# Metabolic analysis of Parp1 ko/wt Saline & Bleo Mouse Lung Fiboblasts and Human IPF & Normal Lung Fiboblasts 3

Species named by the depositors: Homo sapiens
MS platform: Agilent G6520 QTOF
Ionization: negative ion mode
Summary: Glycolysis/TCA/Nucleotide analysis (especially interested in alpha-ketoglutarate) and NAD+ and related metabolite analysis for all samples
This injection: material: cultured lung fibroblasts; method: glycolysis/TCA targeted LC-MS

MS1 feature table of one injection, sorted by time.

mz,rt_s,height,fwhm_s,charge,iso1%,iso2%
572.479,464,6.3e2,40,-,-,-
601.320,464,6.2e2,9,-,-,-
858.974,464,5.9e2,142,-,-,-
387.013,464,5.8e2,15,-,-,-
181.009,465,7.3e2,9,-,-,-
134.894,466,9.8e2,33,-,-,-
1036.065,466,6.6e2,37,-,-,-
248.040,467,9.0e2,15,-,-,-
269.247,467,8.6e2,21,-,-,-
263.050,467,8.1e2,13,-,-,-
203.082,468,7.8e2,25,-,-,-
142.021,468,6.5e2,17,-,-,-
340.995,469,5.9e2,24,-,-,-
1010.025,470,6.4e2,39,-,-,-
151.043,471,1.1e3,30,-,-,-
469.362,471,1.0e3,14,-,-,-
279.230,471,7.6e2,17,-,-,-
159.099,471,6.6e2,19,-,-,-
242.170,472,9.9e2,8,-,-,-
156.994,472,7.1e2,12,-,-,-
359.084,472,6.1e2,7,-,-,-
325.186,472,6.0e2,10,-,-,-
305.018,473,1.0e3,36,-,-,-
984.983,474,6.0e2,16,-,-,-
148.043,475,8.3e2,21,-,-,-
1034.992,475,7.9e2,41,-,-,-
709.940,475,6.4e2,46,-,-,-
280.980,475,6.0e2,5,-,-,-
693.970,476,1.4e3,73,-,-,-
603.958,476,1.1e3,101,-,-,-
357.928,476,9.8e2,60,-,-,-
469.944,476,8.9e2,29,-,-,-
968.997,476,7.3e2,67,-,-,-
311.167,476,6.8e2,46,-,-,-
185.152,476,6.5e2,11,-,-,-
593.983,476,6.5e2,8,-,-,-
223.022,478,7.6e2,13,-,-,-
187.098,478,6.9e2,8,-,-,-
982.303,479,7.0e2,9,-,-,-
154.946,480,1.3e3,102,-,-,-
351.031,480,1.2e3,17,-,-,-
185.118,480,7.5e2,15,-,-,-
113.022,480,6.3e2,20,-,-,-
579.388,481,5.9e2,20,-,-,-
331.189,482,8.7e2,10,-,-,-
361.080,482,7.0e2,15,-,-,-
345.004,482,5.9e2,11,-,-,-
499.294,482,5.8e2,13,-,-,-
359.082,483,1.6e3,12,-,-,-
379.247,483,1.3e3,24,-,-,-
673.250,483,6.7e2,14,-,-,-
166.983,483,6.0e2,10,-,-,-
1050.061,484,1.2e3,28,1,30,-
176.987,484,1.2e3,156,-,-,-
151.044,484,1.1e3,9,-,-,-
481.964,484,9.4e2,25,-,-,-
127.086,484,8.3e2,12,-,-,-
331.189,485,1.0e3,10,-,-,-
347.010,485,8.3e2,40,-,-,-
199.167,485,7.3e2,14,-,-,-
233.094,487,1.0e3,11,-,-,-
415.226,487,7.3e2,8,-,-,-
192.955,487,6.0e2,9,-,-,-
152.934,488,9.0e2,4,-,-,-
225.078,488,7.6e2,11,-,-,-
181.007,488,6.1e2,7,-,-,-
174.989,489,9.9e2,75,-,-,-
365.068,490,1.3e3,17,-,-,-
386.104,490,1.0e3,9,-,-,-
168.102,490,9.0e2,15,-,-,-
392.181,490,8.6e2,6,-,-,-
340.993,491,6.9e2,10,-,-,-
289.107,492,8.7e2,14,-,-,-
617.259,492,6.6e2,13,-,-,-
659.330,493,9.3e2,12,1,49,-
381.038,493,8.7e2,5,-,-,-
242.173,493,5.8e2,17,-,-,-
305.021,495,9.7e2,13,-,-,-
353.116,495,8.4e2,9,-,-,-
862.557,495,7.8e2,20,-,-,-
333.091,496,1.2e3,14,-,-,-
305.246,496,9.7e2,38,-,-,-
125.060,496,7.7e2,13,-,-,-
593.977,496,6.9e2,73,-,-,-
134.892,496,6.9e2,5,-,-,-
1005.012,496,6.3e2,45,-,-,-
1007.999,497,1.1e3,53,-,-,-
821.545,497,8.2e2,21,-,-,-
416.223,497,7.7e2,14,-,-,-
757.979,497,7.1e2,98,-,-,-
271.207,498,1.1e3,11,-,-,-
185.115,498,9.0e2,16,-,-,-
271.089,498,7.9e2,34,-,-,-
864.576,498,7.1e2,17,1,57,93
409.179,498,6.7e2,13,-,-,-
412.192,498,5.8e2,8,-,-,-
185.118,499,9.4e2,12,-,-,-
189.124,499,8.2e2,12,-,-,-
557.310,499,6.9e2,10,-,-,-
152.935,499,6.1e2,10,-,-,-
138.021,500,6.8e2,14,-,-,-
159.101,501,1.4e3,19,-,-,-
866.596,501,7.1e2,9,-,-,-
794.535,502,1.5e3,10,-,-,-
298.999,502,1.1e3,34,-,-,-
833.514,502,7.0e2,20,-,-,-
209.070,502,6.4e2,11,-,-,-
824.569,503,1.0e3,13,1,48,-
305.017,503,1.0e3,5,-,-,-
183.003,503,8.1e2,9,-,-,-
385.179,503,5.8e2,14,-,-,-
810.782,505,6.2e2,9,-,-,-
792.528,505,5.9e2,18,-,-,-
223.018,506,8.3e2,13,-,-,-
481.964,506,7.0e2,28,-,-,-
199.166,506,6.8e2,7,-,-,-
158.085,506,6.2e2,7,-,-,-
387.017,506,6.0e2,16,-,-,-
794.531,507,1.7e3,18,1,49,-
832.511,507,1.2e3,19,-,-,-
185.010,507,7.3e2,11,-,-,-
823.542,507,6.1e2,19,-,-,-
213.184,507,5.8e2,11,-,-,-
170.080,509,7.3e2,8,-,-,-
139.983,509,7.2e2,13,-,-,-
201.146,509,7.0e2,15,-,-,-
199.095,509,6.6e2,13,-,-,-
176.988,510,1.3e3,55,-,-,-
798.531,510,7.9e2,20,-,-,-
329.186,510,7.2e2,10,-,-,-
116.072,511,1.1e3,29,-,-,-
815.560,511,7.9e2,7,1,82,-
421.217,511,7.5e2,28,-,-,-
113.020,511,6.5e2,12,-,-,-
677.384,511,6.1e2,6,-,-,-
301.158,512,1.5e3,9,-,-,-
208.070,512,1.4e3,33,-,-,-
235.178,512,1.3e3,17,-,-,-
121.032,514,1.6e3,51,-,-,-
419.218,514,1.5e3,11,-,-,-
182.050,514,9.7e2,9,-,-,-
174.991,514,9.0e2,71,-,-,-
279.082,515,1.1e3,14,-,-,-
182.045,516,8.3e2,11,-,-,-
177.040,516,6.7e2,6,-,-,-
387.013,516,6.6e2,16,-,-,-
866.001,516,6.0e2,26,-,-,-
897.018,517,1.1e3,112,-,-,-
1008.006,517,1.0e3,34,-,-,-
223.022,517,9.1e2,21,-,-,-
1036.062,517,9.1e2,34,-,-,-
113.021,517,8.7e2,18,-,-,-
794.536,517,8.1e2,14,-,-,-
676.887,517,7.2e2,19,-,-,-
994.021,517,6.8e2,29,-,-,-
1080.006,517,6.4e2,59,-,-,-
389.192,517,6.0e2,6,-,-,-
127.074,517,6.0e2,9,-,-,-
199.166,518,7.5e2,7,-,-,-
924.037,518,6.3e2,15,-,-,-
157.049,518,6.1e2,16,-,-,-
746.512,519,1.3e3,20,1,53,-
130.992,519,5.9e2,12,-,-,-
340.994,520,7.4e2,24,-,-,-
116.074,520,7.0e2,11,-,-,-
199.099,520,5.8e2,12,-,-,-
1176.232,521,1.5e3,18,1,38,-
253.216,521,1.5e3,60,-,-,-
1046.007,521,1.5e3,18,-,-,-
305.250,521,7.3e2,18,-,-,-
984.973,521,6.8e2,12,-,-,-
848.532,521,6.8e2,13,-,-,-
143.069,521,6.6e2,18,-,-,-
469.940,521,6.4e2,16,-,-,-
909.992,521,6.2e2,58,-,-,-
263.052,521,6.1e2,8,-,-,-
280.146,522,9.1e2,17,-,-,-
282.250,522,6.1e2,57,-,-,-
262.068,523,7.9e2,9,-,-,-
759.497,524,1.0e3,21,-,-,-
763.521,524,8.2e2,17,-,-,-
747.514,525,9.1e2,27,-,-,-
603.954,525,7.1e2,30,-,-,-
732.484,526,1.5e3,18,-,-,-
225.149,526,7.8e2,9,-,-,-
152.934,526,6.6e2,33,-,-,-
732.477,527,1.2e3,11,1,48,-
236.090,528,1.3e3,11,-,-,-
183.006,528,1.0e3,22,-,-,-
279.232,528,8.1e2,68,-,-,-
248.042,528,7.6e2,26,-,-,-
241.218,529,1.6e3,13,-,-,-
280.150,529,9.9e2,13,-,-,-
171.099,530,1.0e3,9,-,-,-
734.503,530,9.8e2,16,1,58,-
92.927,530,6.4e2,38,-,-,-
223.018,531,9.0e2,15,-,-,-
181.006,531,8.6e2,9,-,-,-
311.167,531,7.9e2,34,-,-,-
142.020,532,6.8e2,15,-,-,-
